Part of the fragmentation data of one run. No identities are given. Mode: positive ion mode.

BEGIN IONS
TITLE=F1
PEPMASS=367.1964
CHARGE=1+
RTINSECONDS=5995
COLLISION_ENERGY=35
349.2221 100
263.2198 20
309.3692 20
277.0482 19
182.9797 18
296.7219 15
321.3974 14
123.0753 13
339.1801 13
227.1718 11
288.3617 10
251.1024 9
177.0369 8
331.1275 7
233.1298 7
279.2293 7
131.0143 6
289.6913 6
END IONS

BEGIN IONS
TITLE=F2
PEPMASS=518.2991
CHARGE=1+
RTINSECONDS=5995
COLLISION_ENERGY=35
321.1299 100
482.9436 42
482.2973 12
265.0884 9
500.5860 9
352.7316 8
309.0547 8
232.9718 5
410.3628 2
END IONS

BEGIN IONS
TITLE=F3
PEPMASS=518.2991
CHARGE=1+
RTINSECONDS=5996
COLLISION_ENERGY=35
321.0690 100
322.0964 91
266.0681 13
501.7501 12
310.1321 8
353.7539 8
265.0024 8
309.0060 6
232.8839 5
234.0054 4
500.4238 4
410.7748 3
352.0759 3
352.9157 3
501.0446 2
271.1406 2
END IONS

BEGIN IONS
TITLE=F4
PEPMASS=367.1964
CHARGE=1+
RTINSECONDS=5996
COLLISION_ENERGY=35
349.2525 100
309.1886 80
281.2664 29
338.9291 28
171.1369 26
222.9729 22
255.0956 22
179.0703 19
297.2438 17
162.9696 14
306.9445 13
205.1070 13
335.2378 12
268.7122 11
325.3000 11
279.1306 10
311.2208 8
161.0837 8
END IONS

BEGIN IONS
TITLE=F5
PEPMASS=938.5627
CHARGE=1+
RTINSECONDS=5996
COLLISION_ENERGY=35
903.9998 100
418.2076 64
904.7298 63
430.9994 59
921.8429 46
575.6166 46
767.1498 39
911.4932 36
722.5140 32
599.5786 22
670.9787 21
651.6151 19
708.4356 18
907.7604 17
796.2714 17
679.5284 16
670.3512 15
436.3544 15
END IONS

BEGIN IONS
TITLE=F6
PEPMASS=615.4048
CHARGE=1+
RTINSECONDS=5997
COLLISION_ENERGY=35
598.3979 100
558.5607 36
557.8262 18
430.3816 17
540.4227 9
390.3486 6
580.6968 6
484.0116 5
352.2699 5
363.2885 5
556.4525 5
274.1743 4
448.2469 4
248.1832 4
429.3979 4
456.2650 4
514.3676 4
275.2150 3
END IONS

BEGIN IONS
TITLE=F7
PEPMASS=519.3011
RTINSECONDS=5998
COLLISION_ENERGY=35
322.0632 100
321.0544 98
483.9421 75
483.1524 27
501.7696 12
266.0010 12
500.9527 10
310.1357 9
353.7604 9
264.8420 7
233.0166 6
482.4647 5
309.0919 4
352.8176 4
189.0375 4
234.0629 3
411.3943 3
277.1171 2
END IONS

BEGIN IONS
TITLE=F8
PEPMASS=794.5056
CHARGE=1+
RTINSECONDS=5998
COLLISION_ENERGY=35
597.4430 100
517.3862 28
759.4630 24
741.4127 19
661.3531 18
758.4886 11
775.8589 9
777.1634 9
374.2378 7
643.5726 7
705.6082 7
307.3111 6
653.9750 6
615.4327 5
651.7406 5
659.5008 5
605.4691 5
663.7498 5
END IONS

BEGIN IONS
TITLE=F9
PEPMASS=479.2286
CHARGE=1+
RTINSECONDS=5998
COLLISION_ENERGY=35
389.4513 100
461.2682 57
462.4091 47
390.4043 44
217.1789 38
437.4310 34
444.7391 33
317.2704 27
463.2216 25
421.3633 25
464.1878 23
419.3836 21
424.3570 15
337.1187 14
450.2472 13
206.9438 13
299.2352 12
395.0594 12
END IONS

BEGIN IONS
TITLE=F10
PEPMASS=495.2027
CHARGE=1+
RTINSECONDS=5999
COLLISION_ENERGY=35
477.2997 100
478.3007 90
436.5040 55
440.1814 46
447.2770 34
419.3795 33
308.2377 28
479.2032 28
268.2802 18
390.0349 17
312.2806 15
263.1957 15
459.3559 14
449.0734 13
300.7981 13
279.0701 13
381.2904 12
379.2452 10
END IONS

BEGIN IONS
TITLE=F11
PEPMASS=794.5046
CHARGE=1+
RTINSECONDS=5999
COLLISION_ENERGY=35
597.4352 100
759.3138 31
517.2949 17
741.4472 17
291.1756 15
776.5319 10
735.7278 10
579.3810 10
365.2876 9
734.1401 8
499.4136 8
625.4011 8
621.4661 7
706.1127 7
691.1778 6
567.2806 5
505.8204 5
473.1411 5
END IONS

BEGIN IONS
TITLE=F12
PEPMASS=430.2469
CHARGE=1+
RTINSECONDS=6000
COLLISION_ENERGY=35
412.4950 100
342.0649 78
393.2383 65
270.0025 51
299.2571 49
305.1287 41
208.2375 38
323.1396 31
293.2122 31
353.3318 30
387.3724 30
402.8017 29
306.3811 29
341.2352 28
311.2811 26
374.3049 25
317.1429 25
206.1885 24
END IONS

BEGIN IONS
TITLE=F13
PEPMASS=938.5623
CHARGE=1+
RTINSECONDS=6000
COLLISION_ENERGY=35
904.4112 100
879.9932 30
886.3658 28
867.8099 26
740.4371 23
432.2421 19
335.6738 18
567.6750 17
471.2366 15
374.0443 13
569.4484 12
911.7816 12
693.3149 11
683.5069 11
775.7047 11
509.4440 10
431.0144 10
621.5259 9
END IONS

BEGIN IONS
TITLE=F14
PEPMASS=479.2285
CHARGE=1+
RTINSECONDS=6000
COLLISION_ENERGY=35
389.2209 100
390.3567 75
462.5584 67
391.3755 28
216.9986 16
218.1510 15
461.2985 15
422.4593 13
420.2970 12
363.3661 11
434.3390 11
162.8678 10
451.4934 10
262.7175 10
421.3785 10
266.9345 9
318.3498 9
432.2749 9
END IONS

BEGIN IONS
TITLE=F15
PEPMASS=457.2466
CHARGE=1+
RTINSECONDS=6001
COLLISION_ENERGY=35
233.0870 100
440.3232 42
323.1228 37
441.2228 27
367.2214 14
256.1934 13
424.2361 11
422.1079 11
423.1394 11
382.8089 10
306.2972 9
267.3171 9
239.8542 9
225.1362 8
407.1741 7
196.9065 7
288.0262 6
379.3202 6
END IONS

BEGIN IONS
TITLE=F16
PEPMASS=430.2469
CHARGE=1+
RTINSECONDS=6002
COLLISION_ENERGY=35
412.0263 100
411.3839 58
271.0688 58
341.8925 56
158.9803 46
165.1990 44
244.9640 28
233.0192 28
401.4810 27
340.4157 23
388.4586 18
399.3137 17
161.1777 17
317.3656 17
384.1281 17
277.1492 16
205.0822 16
355.3649 15
END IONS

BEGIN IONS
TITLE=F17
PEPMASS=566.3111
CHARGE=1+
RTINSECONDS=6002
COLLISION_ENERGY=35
272.1362 100
434.1437 55
270.9922 52
548.4778 52
547.3229 38
309.3735 18
282.2776 12
433.2350 10
310.2665 9
531.2132 7
507.4362 6
320.3898 6
505.4918 6
463.2255 6
345.3172 5
464.3938 5
384.6523 5
249.2216 5
END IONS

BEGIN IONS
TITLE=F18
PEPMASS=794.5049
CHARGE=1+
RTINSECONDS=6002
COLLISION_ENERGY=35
777.6357 100
607.4703 62
760.2769 35
598.6044 33
533.1552 31
605.3012 30
597.4005 29
465.5157 28
721.1536 23
759.5134 22
517.3083 21
635.2218 21
736.2495 20
388.1659 20
712.9264 19
407.4567 18
661.2212 16
706.0411 15
END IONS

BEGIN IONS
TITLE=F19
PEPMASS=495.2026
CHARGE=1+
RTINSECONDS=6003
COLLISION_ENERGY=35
478.4205 100
477.2922 57
479.2745 30
353.0308 21
299.2878 20
242.2354 20
298.3130 19
254.1199 18
336.2933 18
243.1462 17
408.1356 17
437.3488 16
271.0107 15
447.0093 13
227.8980 13
270.2167 12
297.2181 12
278.2025 11
END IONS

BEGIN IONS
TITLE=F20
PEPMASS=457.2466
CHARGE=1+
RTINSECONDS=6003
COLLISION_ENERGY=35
233.1135 100
322.8646 46
440.3855 34
441.1119 14
210.2150 13
268.1780 9
276.2182 9
304.1690 8
384.2750 8
423.5089 7
272.8777 7
394.9528 6
335.3314 6
248.2419 5
206.8022 5
225.1820 5
275.0204 4
411.8477 4
END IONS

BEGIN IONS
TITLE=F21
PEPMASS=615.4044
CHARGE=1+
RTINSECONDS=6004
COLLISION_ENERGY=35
597.4008 100
557.4619 22
429.3229 15
261.2836 7
539.4174 5
447.3181 5
377.2623 5
389.3521 5
445.3170 4
247.1790 4
287.3356 4
363.3348 4
221.1912 4
311.2960 3
273.2548 3
579.2990 3
299.1741 3
285.2849 3
END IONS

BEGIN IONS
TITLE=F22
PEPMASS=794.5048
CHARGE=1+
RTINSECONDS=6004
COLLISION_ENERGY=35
598.5727 100
777.3420 100
643.4916 97
663.2643 84
518.4713 70
541.2480 66
760.1597 55
628.4940 53
431.4926 49
778.2117 48
633.2338 48
469.5103 46
765.5198 44
709.4059 41
492.9234 40
445.1647 40
737.4644 38
619.7405 37
END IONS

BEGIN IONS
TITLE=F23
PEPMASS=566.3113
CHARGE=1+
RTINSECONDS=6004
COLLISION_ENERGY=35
272.0679 100
434.0822 53
271.0587 50
548.4725 34
547.5837 29
433.1304 17
531.2453 12
344.3242 8
404.0765 7
529.4266 7
282.2402 6
299.1011 6
506.3362 5
327.6981 5
315.3798 5
310.3864 5
297.9926 5
519.9508 5
END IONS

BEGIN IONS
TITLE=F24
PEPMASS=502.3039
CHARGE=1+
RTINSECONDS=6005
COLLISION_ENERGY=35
277.0339 100
189.0574 35
309.0361 5
438.7460 5
366.6906 2
146.9546 2
END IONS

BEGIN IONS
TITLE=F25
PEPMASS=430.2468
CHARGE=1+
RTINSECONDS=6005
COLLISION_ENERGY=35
412.8695 100
343.0799 85
261.2015 85
414.4704 76
311.3454 66
317.3704 61
421.9126 59
347.2103 56
153.0951 53
301.0526 50
222.2191 50
372.1557 49
245.2455 47
395.3564 43
287.2989 41
263.2802 34
191.0506 33
371.1828 32
END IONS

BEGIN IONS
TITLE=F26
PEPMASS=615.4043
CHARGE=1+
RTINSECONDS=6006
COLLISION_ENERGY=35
597.3641 100
557.4560 29
429.3842 19
261.2617 7
539.4459 5
389.3453 5
445.3794 5
220.9638 4
579.4853 4
299.3014 4
273.1205 4
513.4628 4
377.3674 4
287.1667 3
555.4466 3
371.3102 3
247.1075 3
497.2827 3
END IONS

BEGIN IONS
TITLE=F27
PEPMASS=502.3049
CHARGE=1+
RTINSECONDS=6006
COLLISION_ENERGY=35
277.0601 100
189.0723 36
438.7558 7
309.1523 4
366.9669 4
146.9902 2
END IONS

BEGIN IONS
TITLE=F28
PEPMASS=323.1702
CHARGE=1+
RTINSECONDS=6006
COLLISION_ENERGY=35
233.1156 100
305.1155 28
267.1454 8
265.2721 6
277.2750 6
308.2834 6
211.1735 5
281.1609 4
123.0532 4
155.1302 3
247.2323 3
190.9404 3
223.0563 2
196.9821 2
280.0440 2
183.0988 2
309.2093 2
136.8305 2
END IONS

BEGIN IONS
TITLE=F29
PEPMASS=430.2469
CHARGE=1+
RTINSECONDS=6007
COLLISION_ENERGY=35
388.1668 100
343.1190 85
341.2292 44
284.1810 38
261.3083 33
319.0819 31
402.1476 31
169.1463 30
413.1614 27
187.9312 24
372.9936 23
245.2334 23
387.0335 20
235.0743 20
412.1689 18
353.4286 17
289.3608 17
311.3857 17
END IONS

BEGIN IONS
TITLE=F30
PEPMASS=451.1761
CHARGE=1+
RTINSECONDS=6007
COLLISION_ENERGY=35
433.2406 100
432.2102 83
393.0955 47
391.1553 18
283.3241 12
390.3185 12
377.0690 11
239.2053 11
321.3145 10
217.1378 10
323.2975 9
238.0633 8
408.2285 8
273.1715 8
435.9415 7
315.9994 6
351.2988 6
293.2076 6
END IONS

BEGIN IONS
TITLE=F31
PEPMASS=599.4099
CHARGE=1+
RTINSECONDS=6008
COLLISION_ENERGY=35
582.4607 100
516.5682 44
564.3997 36
542.5593 34
558.3047 32
363.3883 30
432.4538 27
245.9124 26
411.2072 25
190.8971 24
293.2159 23
366.2502 22
539.9611 22
460.4105 21
219.2179 21
379.1599 21
267.0830 19
526.1891 19
END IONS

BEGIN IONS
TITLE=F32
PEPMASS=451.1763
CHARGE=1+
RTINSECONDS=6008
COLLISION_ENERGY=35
432.3693 100
433.3125 99
393.3919 41
415.3827 36
405.3325 20
345.3967 20
311.1179 15
392.3719 15
236.2245 14
391.3094 13
265.2184 13
338.2965 12
434.0719 12
367.1699 11
185.1139 11
419.3668 11
239.0627 11
389.2401 11
END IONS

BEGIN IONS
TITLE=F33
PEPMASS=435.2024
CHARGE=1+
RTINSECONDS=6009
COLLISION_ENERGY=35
417.4595 100
416.4282 30
251.1570 24
351.3661 19
289.1193 19
163.1406 18
345.4201 17
276.2178 17
302.8231 16
244.8324 15
284.2877 14
250.2691 13
177.1626 11
375.1888 11
191.0553 11
331.3549 11
399.1070 10
180.9533 10
END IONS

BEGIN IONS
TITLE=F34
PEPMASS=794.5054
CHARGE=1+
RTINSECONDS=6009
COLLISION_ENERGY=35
778.3747 100
736.2028 78
598.4769 62
752.5298 42
764.3638 38
478.2516 38
599.5054 36
327.1730 27
760.5131 26
778.9863 26
403.6586 25
684.5814 25
738.3550 24
737.6382 22
420.7383 21
580.5547 21
574.2591 20
466.8748 20
END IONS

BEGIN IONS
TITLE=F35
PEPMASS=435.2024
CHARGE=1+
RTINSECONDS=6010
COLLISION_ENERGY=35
416.4836 100
417.2505 57
377.0261 53
350.9038 41
399.2043 37
367.1786 28
210.9896 27
390.4203 23
405.1611 21
333.0971 15
271.2677 13
375.2339 13
322.2983 13
289.3000 12
171.9623 12
345.3992 11
407.4911 10
185.1677 10
END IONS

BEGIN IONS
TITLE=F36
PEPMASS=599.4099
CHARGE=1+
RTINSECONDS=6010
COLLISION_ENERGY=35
582.4240 100
294.1908 66
319.1691 50
564.5239 45
362.2946 42
175.1997 39
336.3358 30
318.3913 29
223.0352 28
396.3821 26
293.2435 26
250.2625 25
558.3964 25
296.1479 23
207.0149 23
432.4888 23
470.1193 23
263.3053 22
END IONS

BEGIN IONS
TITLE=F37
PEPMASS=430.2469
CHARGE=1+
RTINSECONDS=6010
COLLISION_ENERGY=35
325.1404 100
233.0051 58
323.0107 51
235.0854 31
323.8789 28
414.2809 18
161.0824 5
268.0958 4
386.8466 4
320.7915 4
193.1500 4
415.2651 4
260.2924 3
343.1829 3
344.3064 3
237.0146 3
388.6907 3
413.3510 3
END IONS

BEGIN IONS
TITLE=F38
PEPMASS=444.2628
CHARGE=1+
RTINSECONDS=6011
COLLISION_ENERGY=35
233.0536 100
323.0447 32
147.0665 3
190.9788 2
END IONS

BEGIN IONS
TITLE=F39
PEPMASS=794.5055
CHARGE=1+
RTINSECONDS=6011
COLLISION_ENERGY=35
580.2473 100
469.5632 55
540.7736 49
769.7333 47
708.5956 45
645.7669 41
707.4667 40
563.4139 38
779.3123 38
464.9285 37
683.8592 35
602.2859 34
778.5483 34
390.2502 30
454.9006 29
594.3043 28
764.3301 28
579.0981 27
END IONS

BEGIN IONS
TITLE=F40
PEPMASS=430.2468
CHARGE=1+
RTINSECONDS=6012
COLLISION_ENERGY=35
324.9766 100
324.1323 47
322.8864 46
233.0358 38
235.0031 25
234.0334 18
414.3387 5
415.1243 4
396.8549 4
413.3122 4
373.2848 2
END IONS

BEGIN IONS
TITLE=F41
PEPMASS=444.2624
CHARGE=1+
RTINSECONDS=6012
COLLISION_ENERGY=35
233.1246 100
323.0229 40
322.3604 4
146.9814 3
END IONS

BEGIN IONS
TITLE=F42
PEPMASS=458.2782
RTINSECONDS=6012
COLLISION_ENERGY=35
233.0874 100
322.8509 31
440.3726 8
398.3241 3
409.1939 3
441.2966 3
370.3991 2
END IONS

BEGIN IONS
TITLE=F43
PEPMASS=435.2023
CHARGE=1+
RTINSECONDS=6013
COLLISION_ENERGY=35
418.4157 100
417.1764 43
296.1658 25
404.3339 25
421.2975 17
360.4120 16
375.2231 15
275.2661 13
376.8191 12
219.0177 11
374.1011 11
273.2957 10
394.4650 10
399.3574 10
382.9840 10
209.0592 9
233.1797 8
245.2685 7
END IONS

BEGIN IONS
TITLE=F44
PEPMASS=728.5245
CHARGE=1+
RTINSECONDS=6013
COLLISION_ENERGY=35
710.7860 100
710.0737 85
599.3813 82
668.3448 59
693.1110 43
683.9554 41
669.5693 33
695.0270 29
530.4868 27
528.7434 27
654.3067 26
575.2892 25
596.4789 25
666.5957 25
515.3558 24
607.6998 23
496.3882 21
383.2555 21
END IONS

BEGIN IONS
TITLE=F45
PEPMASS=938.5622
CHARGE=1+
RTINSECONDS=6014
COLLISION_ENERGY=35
417.0570 100
892.1956 61
431.9650 43
417.9155 37
745.5569 37
810.9316 36
431.0005 32
820.7540 23
767.6210 23
436.1441 22
458.1420 22
877.7789 21
END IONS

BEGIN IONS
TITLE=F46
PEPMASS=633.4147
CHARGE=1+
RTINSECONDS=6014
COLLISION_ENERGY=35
615.4275 100
573.4149 63
413.3848 39
545.4155 35
575.6946 33
295.2955 31
571.4357 26
541.4686 23
407.3633 21
393.1719 20
462.4877 19
505.2315 17
461.3694 17
389.0982 17
412.2346 16
481.2842 16
255.1028 15
459.2742 14
END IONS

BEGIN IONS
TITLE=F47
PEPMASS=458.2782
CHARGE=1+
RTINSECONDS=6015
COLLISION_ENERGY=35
233.0126 100
323.1332 20
440.2456 9
147.0819 6
275.2028 3
213.0768 3
395.4212 3
191.0793 3
161.1052 2
408.2498 2
207.2437 2
415.0667 2
283.0750 2
189.2295 2
315.3448 2
END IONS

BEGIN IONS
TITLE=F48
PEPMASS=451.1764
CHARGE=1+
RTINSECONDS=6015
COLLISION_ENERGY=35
433.7571 100
434.4525 68
420.3756 23
394.4038 20
234.0276 19
242.3020 18
289.2154 18
263.0135 17
363.1078 17
364.2414 17
390.4014 14
221.2181 13
421.4778 12
337.0387 12
261.0825 11
392.3748 11
410.3203 11
417.2325 11
END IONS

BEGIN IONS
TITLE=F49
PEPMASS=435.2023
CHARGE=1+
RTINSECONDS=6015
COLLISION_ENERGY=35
417.3996 100
418.2337 84
377.2639 33
207.1136 28
421.2444 24
392.2870 23
276.1430 20
211.1717 17
130.9448 16
400.8056 16
347.1111 16
165.1725 14
190.2152 14
350.1544 14
364.1708 13
394.1507 13
345.1492 11
301.3766 11
END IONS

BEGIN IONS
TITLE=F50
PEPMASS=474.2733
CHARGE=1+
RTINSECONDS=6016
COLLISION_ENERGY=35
277.0813 100
456.4536 48
438.7576 38
366.7830 29
455.5507 28
457.1170 25
428.7386 14
390.6657 12
400.2764 11
376.3635 11
364.4068 10
366.1487 9
365.2629 8
385.2398 8
260.1543 7
393.4805 7
418.2942 7
149.0500 7
END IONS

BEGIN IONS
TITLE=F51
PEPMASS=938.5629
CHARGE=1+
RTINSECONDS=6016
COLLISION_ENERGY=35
431.1077 100
689.3376 92
685.9401 81
522.4105 64
920.8672 54
880.9372 50
393.3649 48
508.2404 46
894.6990 33
504.4633 33
415.2635 33
668.7477 29
735.2444 29
775.1643 29
593.4727 17
END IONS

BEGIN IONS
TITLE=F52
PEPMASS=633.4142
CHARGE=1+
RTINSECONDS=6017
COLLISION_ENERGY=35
615.3412 100
587.6323 23
559.3663 22
571.5555 20
573.5087 19
451.3080 15
575.4988 14
577.3994 12
427.3246 11
362.9872 11
387.3819 11
339.3098 11
443.3310 10
531.3956 10
567.7924 9
290.1237 9
397.3431 9
597.6945 8
END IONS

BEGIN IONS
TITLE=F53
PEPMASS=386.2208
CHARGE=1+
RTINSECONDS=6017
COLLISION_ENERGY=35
371.1838 100
367.8622 80
296.3586 46
206.0781 43
202.2483 37
324.3525 37
369.3098 35
317.9268 31
344.3992 30
326.4041 30
261.3090 29
117.0242 25
275.3356 24
160.9239 22
248.0573 21
210.0959 21
314.2429 21
330.3055 20
END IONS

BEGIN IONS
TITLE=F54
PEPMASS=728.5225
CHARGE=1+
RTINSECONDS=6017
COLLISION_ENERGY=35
710.4528 100
654.0692 87
668.1925 67
711.4522 66
594.5649 61
675.3862 59
669.3340 55
485.3888 46
616.4376 44
598.4009 43
564.2007 41
643.5923 39
219.1247 38
455.2252 38
692.4970 36
326.9244 35
697.5202 34
538.1250 32
END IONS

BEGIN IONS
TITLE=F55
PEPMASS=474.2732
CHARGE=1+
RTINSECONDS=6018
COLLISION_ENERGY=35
277.0670 100
456.2720 73
457.1138 31
366.8223 28
438.3178 14
329.9024 13
414.9661 10
307.1649 10
376.4460 9
440.3705 9
426.2719 7
252.3168 7
418.4503 7
207.0379 7
362.2563 7
374.3744 7
281.0827 6
310.1525 6
END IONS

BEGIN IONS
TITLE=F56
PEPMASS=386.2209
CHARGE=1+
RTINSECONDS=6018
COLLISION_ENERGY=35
340.3448 100
314.2908 55
371.1548 31
358.3598 12
278.1589 12
343.0062 10
296.8682 8
309.3751 6
186.2196 6
218.2445 6
251.1586 5
149.0859 5
259.0417 5
204.0458 5
238.0834 5
382.8981 5
163.0070 4
329.8064 4
END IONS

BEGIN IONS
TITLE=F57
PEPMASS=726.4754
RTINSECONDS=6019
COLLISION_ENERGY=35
529.3597 100
562.3923 46
561.3321 31
673.3713 29
708.6290 23
637.2458 16
666.5502 12
511.3774 11
547.5395 10
409.9960 9
456.1762 9
375.1757 9
677.1881 8
335.1846 8
691.2933 8
543.1920 7
647.0535 7
311.3162 7
END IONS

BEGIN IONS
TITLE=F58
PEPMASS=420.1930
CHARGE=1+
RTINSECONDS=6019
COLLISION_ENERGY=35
405.2962 100
363.0800 59
401.4012 19
387.1559 14
270.9666 10
377.2947 7
318.2263 7
335.7256 6
403.2310 5
383.3191 5
337.2807 5
294.2077 5
317.1930 4
406.2896 4
360.2350 4
149.1344 4
384.2662 3
220.8690 3
END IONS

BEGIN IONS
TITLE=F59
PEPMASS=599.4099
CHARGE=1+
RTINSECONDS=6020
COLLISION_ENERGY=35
581.4005 100
541.2995 66
263.2748 45
515.5006 33
337.2083 27
525.4339 25
319.1498 25
563.6870 19
417.4506 19
255.0584 17
411.3252 16
443.3234 16
557.4034 15
439.1285 14
543.4842 14
425.4319 14
189.1514 13
387.4570 13
END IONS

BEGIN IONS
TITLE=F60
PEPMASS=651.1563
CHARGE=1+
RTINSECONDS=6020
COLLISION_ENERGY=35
271.0445 100
519.1832 58
565.0056 6
433.0826 6
475.2075 3
501.1146 3
633.5121 2
632.5880 2
403.0964 2
END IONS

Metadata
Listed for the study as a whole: Petroselinum crispum, blank sample
Mass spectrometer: LTQ-FT (Thermo Fisher Scientific)
This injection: tissue: shoot; treatment: greenhouse grown, 15N labeled; cultivar: Paramount; organism: Petroselinum crispum
Dataset: LC-MS analysis of parsley
